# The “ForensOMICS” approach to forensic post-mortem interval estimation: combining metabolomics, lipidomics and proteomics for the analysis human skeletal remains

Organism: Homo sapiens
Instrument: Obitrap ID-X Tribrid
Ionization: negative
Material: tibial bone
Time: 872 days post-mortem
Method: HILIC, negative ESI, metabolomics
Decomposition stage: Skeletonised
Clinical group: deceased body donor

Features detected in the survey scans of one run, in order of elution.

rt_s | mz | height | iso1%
440 | 640.4519 | 5.7e4 | -
440 | 936.5595 | 4.9e4 | -
440 | 1032.7552 | 4.7e4 | 59
441 | 770.4926 | 2.6e5 | 40
441 | 797.5903 | 2.1e5 | 51
441 | 667.4593 | 1.1e5 | 46
441 | 838.4795 | 8.4e4 | 44
441 | 809.6252 | 5.6e4 | -
441 | 832.4578 | 5.2e4 | -
441 | 674.5102 | 4.7e4 | 62
441 | 626.5340 | 2.7e5 | 53
441 | 699.5421 | 1.6e5 | 46
441 | 968.8539 | 1.1e5 | 45
441 | 858.7191 | 8.0e4 | 45
441 | 906.4664 | 5.8e4 | -
441 | 925.8047 | 5.5e4 | -
441 | 565.4440 | 5.5e4 | -
442 | 814.6572 | 2.1e5 | 54
442 | 563.4295 | 1.6e5 | 37
442 | 643.5255 | 9.7e4 | 40
442 | 989.6380 | 8.7e4 | 92
442 | 793.5944 | 8.5e4 | -
442 | 618.5037 | 6.5e4 | 51
442 | 740.5117 | 5.8e4 | 69
442 | 934.6439 | 5.6e4 | -
442 | 500.4301 | 1.9e5 | 35
442 | 594.5080 | 1.6e5 | 38
442 | 584.4816 | 6.9e4 | -
442 | 796.5081 | 6.8e4 | 68
442 | 694.4762 | 6.8e4 | -
442 | 669.5437 | 6.6e4 | -
442 | 921.5962 | 6.0e4 | -
442 | 871.6085 | 5.3e4 | 57
443 | 570.4637 | 1.3e5 | 42
443 | 814.5475 | 6.7e4 | 82
443 | 573.4827 | 5.1e4 | -
443 | 597.4835 | 9.5e4 | -
443 | 701.6062 | 5.0e4 | -
444 | 859.6510 | 2.5e5 | 58
444 | 729.5225 | 2.4e5 | 22
444 | 778.5608 | 2.1e5 | 49
444 | 967.8510 | 1.5e5 | -
444 | 853.7650 | 1.3e5 | 64
444 | 696.4845 | 6.9e4 | -
444 | 1043.9900 | 6.4e4 | -
444 | 698.5781 | 5.8e4 | -
444 | 611.4989 | 5.6e4 | -
444 | 460.3907 | 5.3e4 | -
444 | 574.4768 | 5.0e4 | -
444 | 1091.0277 | 4.7e4 | -
445 | 631.5244 | 2.5e5 | 33
445 | 820.6245 | 6.5e4 | -
445 | 549.5146 | 5.8e4 | -
445 | 869.5486 | 5.1e4 | -
445 | 926.8076 | 4.8e4 | -
446 | 624.5190 | 1.5e5 | -
446 | 682.5212 | 1.1e5 | 58
446 | 657.4665 | 8.9e4 | 49
446 | 653.5459 | 6.8e4 | -
446 | 470.4196 | 6.2e4 | -
446 | 557.4683 | 6.2e4 | 58
446 | 570.5079 | 2.6e5 | 43
446 | 560.4790 | 9.8e4 | 41
446 | 851.5968 | 9.5e4 | 55
446 | 706.5425 | 9.2e4 | 64
446 | 841.5671 | 7.2e4 | -
446 | 770.5692 | 6.5e4 | 52
446 | 587.4988 | 5.7e4 | -
447 | 898.5757 | 2.9e5 | 55
447 | 911.5690 | 1.1e5 | 45
447 | 713.5583 | 8.7e4 | 55
447 | 820.5646 | 7.4e4 | 75
448 | 843.5810 | 3.1e5 | 52
448 | 902.7453 | 2.2e5 | 54
448 | 940.5466 | 1.0e5 | 49
448 | 625.5204 | 7.4e4 | -
448 | 662.5096 | 6.9e4 | 39
448 | 979.5552 | 5.4e4 | -
448 | 965.6367 | 5.2e4 | -
448 | 715.5680 | 5.2e4 | -
448 | 725.4538 | 5.0e4 | -
448 | 1008.5336 | 4.8e4 | -
448 | 967.5652 | 4.7e4 | -
448 | 839.6210 | 2.4e5 | 43
448 | 864.6398 | 9.7e4 | 58
448 | 915.6369 | 9.2e4 | 49
448 | 794.5453 | 5.9e4 | 39
449 | 660.4947 | 4.7e4 | 38
449 | 961.6259 | 9.2e4 | 96
449 | 886.6601 | 6.3e4 | 53
450 | 838.6240 | 2.7e5 | -
450 | 676.5259 | 1.3e5 | 42
450 | 595.4476 | 6.2e4 | 56
450 | 648.5187 | 5.0e4 | -
450 | 720.5044 | 1.8e5 | 45
450 | 509.3748 | 1.7e5 | 30
450 | 884.7350 | 8.8e4 | 55
450 | 732.5137 | 7.7e4 | 50
450 | 587.4295 | 5.9e4 | -
450 | 649.5187 | 4.8e4 | -
451 | 473.3981 | 3.1e5 | 32
451 | 966.5623 | 1.0e5 | -
452 | 771.6113 | 1.0e5 | 52
452 | 788.5867 | 6.6e4 | 59
452 | 833.5975 | 6.4e4 | -
452 | 936.6141 | 5.6e4 | 62
452 | 1034.5498 | 5.6e4 | 51
452 | 705.5520 | 5.3e4 | -
452 | 673.5599 | 1.6e5 | 48
452 | 623.5236 | 7.6e4 | -
452 | 900.5816 | 5.3e4 | -
453 | 825.5335 | 7.8e4 | 50
453 | 583.3883 | 7.0e4 | 48
453 | 725.6061 | 2.8e5 | 53
453 | 757.5481 | 2.4e5 | 46
453 | 801.6097 | 2.1e5 | 49
453 | 892.6139 | 1.2e5 | 54
453 | 886.7494 | 1.2e5 | 60
453 | 743.6170 | 9.1e4 | 41
453 | 928.7610 | 8.8e4 | 48
453 | 758.4930 | 8.0e4 | 32
453 | 935.6117 | 7.3e4 | -
453 | 889.6203 | 7.1e4 | -
453 | 790.6019 | 6.6e4 | 68
453 | 893.5190 | 5.2e4 | -
453 | 776.9571 | 4.7e4 | 86
454 | 651.4973 | 1.4e5 | 43
454 | 827.6260 | 5.6e4 | 66
455 | 755.5327 | 9.1e4 | -
455 | 787.5550 | 5.9e4 | -
455 | 509.4919 | 2.1e5 | -
455 | 570.5080 | 1.8e5 | 46
455 | 873.6651 | 7.5e4 | 54
455 | 560.4792 | 6.7e4 | 51
455 | 587.4987 | 4.8e4 | -
456 | 663.5660 | 2.1e5 | -
456 | 902.6361 | 1.3e5 | 58
456 | 686.4275 | 8.3e4 | -
456 | 878.5103 | 6.6e4 | 77
456 | 701.6066 | 6.3e4 | 52
456 | 517.2978 | 5.1e4 | -
456 | 735.5755 | 5.0e4 | 52
456 | 1091.2379 | 4.8e4 | 75
456 | 810.5238 | 1.9e5 | 47
456 | 773.3760 | 6.6e4 | 47
456 | 589.4452 | 6.0e4 | 42
457 | 784.5083 | 2.7e5 | 40
457 | 1046.7714 | 8.2e4 | 60
457 | 508.3476 | 2.7e5 | -
457 | 664.5690 | 8.4e4 | 30
458 | 640.5497 | 9.0e4 | 31
458 | 852.4947 | 8.8e4 | 49
458 | 439.3522 | 5.8e4 | -
458 | 543.4400 | 5.1e4 | -
458 | 851.5971 | 5.1e4 | 79
459 | 559.3446 | 2.0e5 | -
459 | 530.3683 | 1.5e5 | -
459 | 451.3086 | 1.4e5 | -
459 | 648.3684 | 1.4e5 | 52
459 | 603.5699 | 1.0e5 | 43
459 | 689.3918 | 9.4e4 | -
459 | 573.5234 | 8.9e4 | 48
459 | 726.3846 | 8.8e4 | -
459 | 701.5853 | 7.2e4 | 72
459 | 761.5901 | 6.1e4 | 39
459 | 676.3910 | 5.7e4 | -
459 | 900.7647 | 5.7e4 | 46
459 | 630.5204 | 5.4e4 | -
459 | 754.5460 | 5.3e4 | -
459 | 681.5057 | 4.7e4 | -
459 | 626.4895 | 4.6e4 | -
459 | 641.3739 | 2.6e5 | 55
459 | 765.6336 | 2.3e5 | 45
459 | 876.6202 | 7.5e4 | -
459 | 730.5372 | 7.3e4 | -
459 | 789.5604 | 6.5e4 | -
459 | 993.8666 | 5.2e4 | -
460 | 617.5087 | 1.3e5 | -
460 | 1071.6843 | 8.3e4 | -
460 | 714.4959 | 6.7e4 | 50
460 | 920.7089 | 4.7e4 | -
460 | 590.4895 | 3.1e5 | 36
460 | 972.7139 | 1.4e5 | 49
460 | 795.5940 | 7.7e4 | -
460 | 792.5820 | 7.0e4 | -
460 | 531.3708 | 6.5e4 | -
460 | 733.4388 | 5.6e4 | -
461 | 689.5819 | 7.5e4 | 56
461 | 668.5060 | 6.9e4 | 53
461 | 621.4714 | 5.3e4 | 55
461 | 879.5942 | 5.0e4 | -
462 | 775.5801 | 1.6e5 | 45
462 | 598.4275 | 1.5e5 | 44
462 | 605.4765 | 1.0e5 | 44
462 | 580.4926 | 6.4e4 | -
462 | 843.5664 | 6.3e4 | -
462 | 723.5317 | 6.1e4 | 60
462 | 644.4338 | 4.9e4 | -
462 | 648.4858 | 1.7e5 | 49
462 | 644.3796 | 6.9e4 | 30
462 | 1045.6248 | 5.3e4 | -
463 | 536.5036 | 2.5e5 | 34
463 | 729.5532 | 1.1e5 | 65
463 | 619.5240 | 9.1e4 | -
463 | 1033.6250 | 8.4e4 | 54
463 | 634.4711 | 6.5e4 | 64
463 | 718.4827 | 5.8e4 | -
463 | 734.5211 | 4.9e4 | -
463 | 713.4705 | 4.7e4 | -
463 | 1120.0180 | 2.7e5 | 83
463 | 618.4269 | 1.5e5 | 36
463 | 595.4855 | 1.4e5 | 40
463 | 694.4908 | 1.1e5 | 48
463 | 938.6609 | 9.1e4 | 61
463 | 830.6846 | 8.2e4 | 59
463 | 640.4661 | 4.8e4 | -
464 | 977.6377 | 2.5e5 | 54
464 | 676.5167 | 2.5e5 | 54
464 | 616.4284 | 1.2e5 | 46
464 | 586.5004 | 1.0e5 | -
464 | 578.5552 | 1.0e5 | -
464 | 814.5704 | 8.2e4 | 54
464 | 690.5325 | 6.4e4 | -
464 | 1047.0017 | 5.0e4 | 91
464 | 712.4659 | 6.6e4 | -
464 | 840.5784 | 6.5e4 | 53
464 | 762.5626 | 6.2e4 | -
465 | 818.5888 | 2.2e5 | 55
465 | 626.5352 | 2.0e5 | -
465 | 1003.6534 | 1.3e5 | 54
465 | 496.4351 | 4.9e4 | 51
465 | 629.5084 | 4.7e4 | -
466 | 612.5184 | 2.9e5 | 44
466 | 697.5748 | 1.2e5 | 67
466 | 602.4899 | 1.0e5 | -
466 | 774.6031 | 8.4e4 | -
466 | 712.5325 | 5.3e4 | -
466 | 777.6099 | 2.6e5 | 39
466 | 634.5159 | 2.5e5 | 36
466 | 570.5084 | 2.4e5 | 38
466 | 535.5076 | 2.4e5 | -
466 | 603.4938 | 7.0e4 | -
466 | 661.5351 | 5.6e4 | 49
466 | 886.5749 | 5.0e4 | 58
466 | 604.4891 | 4.9e4 | -
467 | 627.5383 | 1.1e5 | -
467 | 560.4793 | 7.0e4 | -
467 | 704.5210 | 1.9e5 | 42
467 | 912.7668 | 7.3e4 | 64
467 | 616.5048 | 7.2e4 | -
467 | 612.5535 | 6.5e4 | -
467 | 726.5474 | 5.6e4 | 49
467 | 787.6057 | 5.0e4 | 53
468 | 810.5236 | 7.4e4 | 51
469 | 648.5321 | 2.3e5 | 38
469 | 960.7140 | 1.6e5 | 56
469 | 652.5629 | 1.1e5 | 43
469 | 625.5429 | 8.8e4 | -
469 | 675.5504 | 7.5e4 | 42
469 | 481.4609 | 6.7e4 | 45
469 | 523.5074 | 5.8e4 | 47
469 | 531.3707 | 5.3e4 | -
469 | 830.5887 | 2.5e5 | 49
469 | 873.6666 | 1.9e5 | 54
469 | 844.6029 | 1.1e5 | -
469 | 749.5476 | 8.0e4 | 61
470 | 810.7159 | 6.7e4 | 68
470 | 879.5938 | 5.2e4 | 69
470 | 651.5653 | 1.1e5 | -
470 | 681.5220 | 1.0e5 | 41
470 | 866.5106 | 6.0e4 | -
470 | 1109.6987 | 4.8e4 | -
470 | 848.6547 | 4.7e4 | -
471 | 723.5012 | 1.2e5 | -
471 | 689.5577 | 1.0e5 | 37
471 | 1085.6999 | 8.6e4 | 55
471 | 845.6036 | 6.3e4 | -
471 | 932.6461 | 5.9e4 | 53
471 | 756.5962 | 5.8e4 | -
471 | 813.5641 | 5.3e4 | -
471 | 708.6122 | 4.8e4 | 51
471 | 624.5184 | 2.8e5 | -
471 | 561.5231 | 2.3e5 | -
471 | 798.5235 | 1.6e5 | 42
471 | 537.4867 | 1.5e5 | 39
471 | 614.4894 | 1.3e5 | -
471 | 771.5838 | 8.0e4 | -
471 | 810.6432 | 7.3e4 | -
471 | 815.6254 | 5.9e4 | 49
471 | 741.6015 | 5.6e4 | -
471 | 641.5088 | 4.7e4 | -
472 | 696.5371 | 2.6e5 | 44
472 | 582.5430 | 1.1e5 | 46
472 | 613.4238 | 8.3e4 | 40
472 | 653.5126 | 5.6e4 | -
472 | 395.3877 | 4.9e4 | -
473 | 667.5610 | 1.2e5 | 37
473 | 847.6514 | 1.0e5 | -
473 | 745.5691 | 5.9e4 | -
473 | 607.4559 | 5.5e4 | -
473 | 586.4953 | 5.3e4 | -
473 | 545.4555 | 2.4e5 | 39
473 | 562.5260 | 8.7e4 | -
473 | 711.4592 | 7.6e4 | 43
473 | 734.5199 | 5.8e4 | 35
474 | 789.6102 | 1.3e5 | 53
474 | 617.5855 | 1.2e5 | 41
474 | 782.6127 | 1.1e5 | 59
474 | 906.6311 | 2.9e5 | 54
474 | 626.5345 | 1.7e5 | -
475 | 924.6509 | 1.7e5 | 50
475 | 616.5052 | 7.5e4 | 37
475 | 604.4562 | 2.4e5 | 49
475 | 356.2790 | 1.7e5 | 27
475 | 650.5344 | 1.1e5 | 60
476 | 638.5343 | 1.5e5 | -
477 | 916.6518 | 1.2e5 | 83
477 | 640.5488 | 6.9e4 | 39
477 | 588.8954 | 6.8e4 | -
477 | 531.4399 | 5.1e4 | -
477 | 688.5706 | 4.7e4 | -
478 | 639.5373 | 6.4e4 | -
478 | 841.6406 | 6.4e4 | 55
479 | 614.5339 | 1.2e5 | 38
479 | 898.7502 | 7.6e4 | 63
479 | 628.5049 | 6.2e4 | -
479 | 942.7759 | 5.9e4 | 61
480 | 810.6436 | 2.8e5 | 53
480 | 671.5810 | 1.5e5 | 43
480 | 810.5236 | 8.2e4 | -
480 | 604.5049 | 6.0e4 | 59
480 | 710.5009 | 5.9e4 | -
480 | 931.7794 | 5.7e4 | -
481 | 890.6363 | 2.9e5 | 46
481 | 563.5023 | 1.7e5 | -
481 | 756.5513 | 1.3e5 | 55
481 | 688.3898 | 1.3e5 | -
481 | 661.5869 | 1.2e5 | 39
481 | 1085.6998 | 1.0e5 | 61
481 | 624.4487 | 8.5e4 | 54
481 | 471.3824 | 6.6e4 | -
481 | 698.5009 | 3.0e5 | 51
481 | 597.4271 | 9.9e4 | 36
481 | 790.5944 | 5.2e4 | -
481 | 675.5306 | 5.1e4 | 68
482 | 652.5111 | 2.2e5 | 38
482 | 886.5761 | 1.3e5 | 53
482 | 623.4507 | 1.2e5 | -
482 | 623.5348 | 1.1e5 | 36
482 | 980.5783 | 8.3e4 | 58
482 | 618.5884 | 5.7e4 | -
482 | 784.5829 | 5.3e4 | -
482 | 954.5622 | 5.1e4 | 51
483 | 581.5242 | 2.7e5 | 35
483 | 912.5923 | 2.6e5 | 62
483 | 802.5757 | 1.5e5 | -
483 | 896.5754 | 5.9e4 | -
483 | 685.5606 | 5.2e4 | 57
483 | 785.5885 | 4.7e4 | -
483 | 670.5531 | 1.5e5 | 56
483 | 571.4954 | 8.4e4 | 43
483 | 886.7500 | 6.9e4 | 61
483 | 834.5748 | 5.8e4 | 38
483 | 861.5810 | 5.4e4 | 66
483 | 761.5840 | 5.3e4 | -
484 | 718.5370 | 2.6e5 | 41
484 | 793.5940 | 1.6e5 | 66
484 | 678.5388 | 8.6e4 | 39
484 | 695.4936 | 7.4e4 | 67
484 | 817.5576 | 6.6e4 | -
484 | 895.5741 | 6.1e4 | -
484 | 608.4552 | 2.1e5 | 31
484 | 705.4382 | 1.5e5 | 40
484 | 654.5654 | 6.9e4 | 66
485 | 484.4355 | 1.3e5 | 35
485 | 731.5692 | 1.0e5 | 40
485 | 1060.7863 | 7.5e4 | 72
486 | 618.5208 | 1.3e5 | 49
486 | 474.4066 | 9.0e4 | -
486 | 645.5399 | 7.3e4 | -
487 | 560.3470 | 8.2e4 | -
487 | 721.5058 | 7.4e4 | -
487 | 801.5707 | 2.7e5 | -
487 | 1174.2865 | 2.7e5 | 87
487 | 1173.2858 | 2.0e5 | -
487 | 991.6531 | 1.9e5 | 57
487 | 930.7762 | 6.7e4 | -
487 | 751.6217 | 6.1e4 | 61
487 | 749.5917 | 5.9e4 | 69
487 | 803.5798 | 4.7e4 | -
488 | 1165.2554 | 5.8e4 | 59
488 | 912.7663 | 5.2e4 | 88
489 | 635.5348 | 8.9e4 | -
489 | 853.6174 | 5.2e4 | 71
489 | 664.5110 | 2.0e5 | 42
489 | 724.5944 | 6.3e4 | -
490 | 978.6976 | 1.6e5 | 62
490 | 798.5229 | 8.4e4 | 50
491 | 988.6917 | 4.8e4 | 48
491 | 831.6524 | 2.7e5 | 54
